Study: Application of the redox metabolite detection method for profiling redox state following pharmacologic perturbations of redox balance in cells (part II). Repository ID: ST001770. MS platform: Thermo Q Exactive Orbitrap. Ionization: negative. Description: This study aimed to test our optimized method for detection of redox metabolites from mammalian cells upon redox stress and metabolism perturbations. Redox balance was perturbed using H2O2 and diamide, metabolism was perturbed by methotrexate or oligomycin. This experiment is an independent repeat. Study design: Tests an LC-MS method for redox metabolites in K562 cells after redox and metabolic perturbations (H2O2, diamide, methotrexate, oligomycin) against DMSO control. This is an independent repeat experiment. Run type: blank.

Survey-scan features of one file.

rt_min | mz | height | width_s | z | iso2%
19.24 | 375.884 | 1.9e4 | 10 | - | -
19.24 | 370.862 | 1.8e4 | 60 | - | -
19.24 | 654.784 | 1.7e4 | 9 | - | -
19.24 | 325.891 | 1.7e4 | 4 | - | -
19.24 | 82.030 | 1.7e4 | 11 | - | -
19.24 | 353.896 | 1.7e4 | 42 | - | -
19.24 | 141.056 | 1.6e4 | 11 | - | -
19.24 | 472.853 | 1.5e4 | 20 | - | -
19.24 | 565.807 | 1.4e4 | 15 | - | -
19.24 | 665.781 | 1.4e4 | 7 | - | -
19.24 | 525.833 | 1.3e4 | 7 | - | -
19.26 | 512.822 | 1.8e4 | 21 | - | -
19.27 | 234.158 | 2.9e4 | 14 | - | -
19.27 | 96.988 | 2.6e4 | 31 | - | -
19.27 | 470.838 | 2.4e4 | 16 | - | -
19.27 | 590.803 | 2.3e4 | 23 | - | -
19.27 | 86.025 | 2.3e4 | 11 | - | -
19.27 | 398.870 | 2.2e4 | 11 | - | -
19.27 | 258.909 | 2.0e4 | 15 | - | -
19.27 | 323.883 | 1.9e4 | 22 | - | -
19.27 | 224.948 | 1.9e4 | 11 | - | -
19.27 | 391.867 | 1.9e4 | 18 | - | -
19.27 | 417.976 | 1.9e4 | 20 | - | -
19.27 | 286.890 | 1.8e4 | 7 | - | -
19.27 | 141.019 | 1.7e4 | 9 | - | -
19.27 | 621.799 | 1.7e4 | 8 | - | -
19.27 | 113.036 | 1.6e4 | 22 | - | -
19.27 | 668.763 | 1.6e4 | 7 | - | -
19.27 | 245.039 | 1.5e4 | 7 | - | -
19.27 | 173.118 | 1.5e4 | 11 | - | -
19.31 | 127.004 | 2.1e4 | 15 | - | -
19.31 | 340.909 | 2.1e4 | 27 | - | -
19.31 | 117.056 | 2.0e4 | 22 | - | -
19.31 | 323.899 | 1.5e4 | 18 | - | -
19.31 | 308.901 | 1.4e4 | 10 | - | -
19.31 | 438.848 | 1.3e4 | 23 | - | -
19.35 | 194.906 | 2.1e4 | 39 | - | -
19.35 | 298.047 | 1.6e4 | 4 | - | -
19.35 | 361.865 | 1.6e4 | 12 | - | -
19.35 | 280.943 | 1.5e4 | 7 | - | -
19.35 | 295.166 | 1.5e4 | 7 | - | -
19.35 | 127.040 | 1.5e4 | 9 | - | -
19.38 | 306.897 | 3.0e4 | 37 | - | -
19.38 | 105.056 | 1.8e4 | 15 | - | -
19.38 | 280.874 | 1.6e4 | 42 | - | -
19.38 | 388.865 | 1.6e4 | 4 | - | -
19.38 | 92.025 | 1.5e4 | 11 | - | -
19.38 | 279.233 | 1.5e4 | 18 | - | -
19.38 | 346.887 | 1.3e4 | 10 | - | -
19.38 | 452.809 | 1.3e4 | 7 | - | -
19.42 | 155.072 | 2.1e4 | 35 | - | -
19.42 | 199.134 | 1.9e4 | 39 | - | -
19.42 | 93.018 | 1.6e4 | 9 | - | -
19.42 | 290.029 | 1.3e4 | 11 | - | -
19.42 | 312.886 | 1.3e4 | 8 | - | -
19.42 | 236.174 | 1.3e4 | 5 | - | -
19.45 | 88.040 | 2.7e4 | 103 | - | -
19.45 | 126.031 | 1.9e4 | 9 | - | -
19.45 | 121.041 | 1.8e4 | 11 | - | -
19.45 | 158.909 | 1.7e4 | 28 | - | -
19.45 | 239.924 | 1.5e4 | 17 | - | -
19.45 | 123.009 | 1.5e4 | 11 | - | -
19.45 | 272.019 | 1.4e4 | 18 | - | -
19.45 | 386.838 | 1.4e4 | 11 | - | -
19.45 | 72.993 | 1.3e4 | 13 | - | -
19.45 | 337.390 | 1.3e4 | 13 | - | -
19.49 | 199.098 | 2.2e4 | 136 | - | -
19.49 | 372.860 | 1.9e4 | 8 | - | -
19.49 | 139.076 | 1.8e4 | 9 | - | -
19.49 | 308.883 | 1.7e4 | 4 | - | -
19.49 | 201.113 | 1.6e4 | 11 | - | -
19.49 | 228.205 | 1.5e4 | 15 | - | -
19.49 | 258.891 | 1.5e4 | 11 | - | -
19.49 | 408.856 | 1.3e4 | 13 | - | -
19.53 | 86.025 | 2.0e4 | 13 | - | -
19.53 | 112.040 | 1.8e4 | 15 | - | -
19.53 | 322.899 | 1.7e4 | 20 | - | -
19.53 | 177.129 | 1.6e4 | 13 | - | -
19.53 | 280.930 | 1.5e4 | 11 | - | -
19.56 | 137.025 | 2.8e4 | 81 | - | -
19.56 | 292.905 | 2.8e4 | 5 | - | -
19.56 | 145.014 | 2.0e4 | 35 | - | -
19.56 | 153.031 | 1.6e4 | 37 | - | -
19.56 | 286.890 | 1.5e4 | 9 | - | -
19.58 | 296.883 | 1.7e4 | 13 | - | -
19.60 | 159.066 | 2.5e4 | 28 | - | -
19.60 | 282.906 | 2.3e4 | 12 | - | -
19.60 | 255.901 | 2.3e4 | 10 | - | -
19.60 | 448.837 | 2.0e4 | 31 | - | -
19.60 | 173.082 | 2.0e4 | 42 | - | -
19.60 | 361.865 | 2.0e4 | 8 | - | -
19.60 | 141.056 | 1.8e4 | 13 | - | -
19.60 | 355.188 | 1.6e4 | 10 | - | -
19.60 | 416.856 | 1.4e4 | 11 | - | -
19.60 | 254.926 | 1.3e4 | 13 | - | -
19.64 | 227.916 | 2.6e4 | 8 | - | -
19.64 | 140.035 | 2.1e4 | 15 | - | -
19.64 | 176.936 | 1.8e4 | 18 | - | -
19.64 | 265.164 | 1.7e4 | 9 | - | -
19.64 | 224.948 | 1.7e4 | 24 | - | -
